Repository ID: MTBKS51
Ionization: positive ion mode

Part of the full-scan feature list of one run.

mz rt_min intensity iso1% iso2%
511.493 17.06 8.8e1 - -
579.571 17.06 7.6e1 - -
435.370 17.06 7.2e1 - -
690.690 17.06 6.9e1 - -
448.379 17.06 6.4e1 - -
920.733 17.06 5.8e1 - -
470.458 17.06 4.7e1 - -
834.637 17.06 4.2e1 - -
773.603 17.06 4.0e1 - -
613.521 17.06 1.1e2 - -
492.441 17.06 1.0e2 - -
583.506 17.06 1.0e2 - -
451.397 17.06 9.8e1 - -
322.311 17.06 8.5e1 - -
653.548 17.06 6.6e1 - -
553.444 17.06 5.9e1 - -
193.159 17.06 5.6e1 - -
652.681 17.06 5.5e1 - -
426.398 17.06 5.1e1 - -
558.487 17.07 1.1e2 - -
449.384 17.07 1.1e2 - -
478.429 17.07 9.8e1 - -
670.594 17.07 9.7e1 - -
746.578 17.07 9.4e1 - -
597.505 17.07 9.1e1 - -
644.501 17.07 8.4e1 - -
596.503 17.07 8.0e1 - -
377.315 17.07 6.7e1 - -
660.511 17.07 5.9e1 - -
433.355 17.07 5.6e1 - -
733.564 17.07 5.5e1 - -
336.305 17.07 5.3e1 - -
761.598 17.07 4.9e1 - -
382.339 17.07 4.7e1 - -
458.359 17.07 4.5e1 - -
519.462 17.08 1.1e2 - -
630.598 17.08 1.1e2 - -
585.494 17.08 1.0e2 - -
555.463 17.08 1.0e2 - -
466.418 17.08 1.0e2 - -
312.329 17.08 9.6e1 - -
476.414 17.08 9.3e1 - -
611.537 17.08 9.2e1 - -
629.518 17.08 9.0e1 - -
450.406 17.08 8.7e1 - -
724.632 17.08 6.5e1 - -
457.357 17.08 5.9e1 - -
472.380 17.08 5.4e1 - -
498.510 17.08 4.9e1 - -
706.724 17.08 3.4e1 - -
569.477 17.09 1.1e2 - -
379.308 17.09 1.1e2 - -
657.554 17.09 9.7e1 - -
744.602 17.09 8.4e1 - -
526.539 17.09 8.3e1 40 -
595.593 17.09 7.4e1 - -
397.343 17.09 7.1e1 - -
471.369 17.09 7.0e1 - -
417.319 17.09 6.8e1 - -
474.386 17.09 6.2e1 - -
788.611 17.09 6.0e1 - -
682.558 17.09 5.9e1 - -
597.615 17.09 5.7e1 - -
383.335 17.09 5.4e1 - -
554.562 17.10 1.1e2 - -
491.425 17.10 1.1e2 - -
467.418 17.10 9.3e1 - -
436.384 17.10 8.1e1 - -
381.330 17.10 7.7e1 - -
462.399 17.10 7.4e1 - -
630.497 17.10 6.7e1 - -
569.581 17.10 6.3e1 - -
511.410 17.10 6.2e1 - -
623.637 17.10 5.8e1 - -
707.500 17.10 5.5e1 - -
715.572 17.10 5.1e1 - -
430.327 17.10 3.8e1 - -
577.530 17.11 1.0e2 - -
411.359 17.11 9.3e1 - -
540.453 17.11 9.1e1 - -
501.404 17.11 8.5e1 - -
664.673 17.11 8.1e1 - -
352.310 17.11 6.1e1 - -
434.373 17.11 5.5e1 - -
795.572 17.11 4.0e1 - -
393.321 17.12 1.1e2 - -
453.410 17.12 9.4e1 - -
481.442 17.12 9.3e1 - -
408.362 17.12 8.2e1 - -
512.521 17.12 7.7e1 - -
696.587 17.12 7.2e1 - -
732.563 17.12 5.5e1 - -
793.565 17.12 4.9e1 - -
680.706 17.12 4.3e1 - -
679.459 17.12 4.1e1 - -
493.439 17.12 1.1e2 - -
517.446 17.12 1.1e2 - -
603.534 17.12 1.1e2 - -
518.458 17.12 9.8e1 - -
437.378 17.12 9.7e1 - -
621.610 17.12 8.5e1 - -
595.500 17.12 8.1e1 - -
421.351 17.12 6.8e1 - -
368.311 17.12 5.6e1 - -
444.350 17.12 4.4e1 - -
358.267 17.12 4.0e1 - -
624.201 17.12 3.3e1 - -
495.455 17.13 1.1e2 - -
465.411 17.13 1.0e2 - -
547.497 17.13 9.8e1 - -
613.523 17.13 9.5e1 - -
660.639 17.13 9.4e1 - -
380.330 17.13 9.2e1 - -
371.290 17.13 8.2e1 - -
446.348 17.13 8.1e1 - -
699.593 17.13 7.9e1 - -
568.465 17.13 7.5e1 - -
421.358 17.13 7.1e1 - -
617.473 17.13 7.0e1 - -
638.535 17.13 6.6e1 - -
661.503 17.13 5.6e1 - -
458.366 17.13 5.0e1 - -
770.665 17.13 3.6e1 - -
389.287 17.13 3.5e1 - -
684.583 17.14 1.2e2 - -
509.477 17.14 1.1e2 - -
443.340 17.14 1.1e2 - -
461.379 17.14 1.1e2 - -
423.355 17.14 1.0e2 - -
439.395 17.14 9.9e1 - -
595.604 17.14 8.3e1 - -
403.305 17.14 7.4e1 - -
488.405 17.14 7.3e1 - -
638.660 17.14 7.1e1 - -
747.574 17.14 6.4e1 - -
689.543 17.14 6.0e1 - -
920.716 17.14 4.6e1 - -
591.417 17.14 4.3e1 - -
767.517 17.14 3.8e1 - -
463.400 17.15 1.1e2 - -
639.551 17.15 8.8e1 - -
425.375 17.15 8.4e1 - -
671.574 17.15 8.2e1 - -
435.368 17.15 7.6e1 - -
688.547 17.15 7.4e1 - -
489.338 17.15 7.1e1 - -
744.591 17.15 7.0e1 - -
367.323 17.15 5.6e1 - -
149.027 17.15 4.8e1 - -
369.316 17.15 4.6e1 - -
570.602 17.15 4.6e1 - -
665.683 17.15 4.3e1 - -
718.538 17.15 4.2e1 - -
684.215 17.15 3.3e1 - -
527.436 17.16 1.1e2 - -
533.479 17.16 1.0e2 - -
513.418 17.16 1.0e2 - -
530.452 17.16 9.9e1 - -
490.427 17.16 8.4e1 - -
619.593 17.16 8.0e1 - -
669.564 17.16 6.8e1 - -
718.711 17.16 3.7e1 - -
479.429 17.17 1.1e2 - -
273.167 17.17 1.0e2 - -
610.624 17.17 1.0e2 - -
630.590 17.17 1.0e2 - -
728.606 17.17 7.4e1 - -
672.534 17.17 6.5e1 - -
112.090 17.17 3.1e1 - -
531.459 17.17 1.1e2 - -
568.483 17.17 1.0e2 - -
568.590 17.17 9.3e1 - -
674.652 17.17 8.7e1 - -
476.413 17.17 7.6e1 - -
381.324 17.17 6.9e1 - -
719.570 17.17 6.9e1 - -
554.451 17.17 6.7e1 - -
336.301 17.17 5.9e1 - -
457.342 17.17 5.9e1 - -
688.683 17.17 5.3e1 - -
195.125 17.17 4.5e1 - -
759.588 17.17 4.2e1 - -
415.305 17.18 1.0e2 - -
541.445 17.18 1.0e2 - -
598.520 17.18 9.5e1 - -
405.318 17.18 8.7e1 - -
511.412 17.18 6.1e1 - -
383.331 17.18 5.6e1 - -
392.298 17.18 5.5e1 - -
355.291 17.18 4.6e1 - -
834.654 17.18 3.9e1 - -
416.315 17.18 3.8e1 - -
491.428 17.19 1.1e2 - -
478.433 17.19 1.1e2 - -
587.495 17.19 1.1e2 - -
547.489 17.19 1.0e2 - -
659.524 17.19 1.0e2 - -
466.423 17.19 9.7e1 - -
698.612 17.19 8.6e1 - -
742.628 17.19 7.5e1 - -
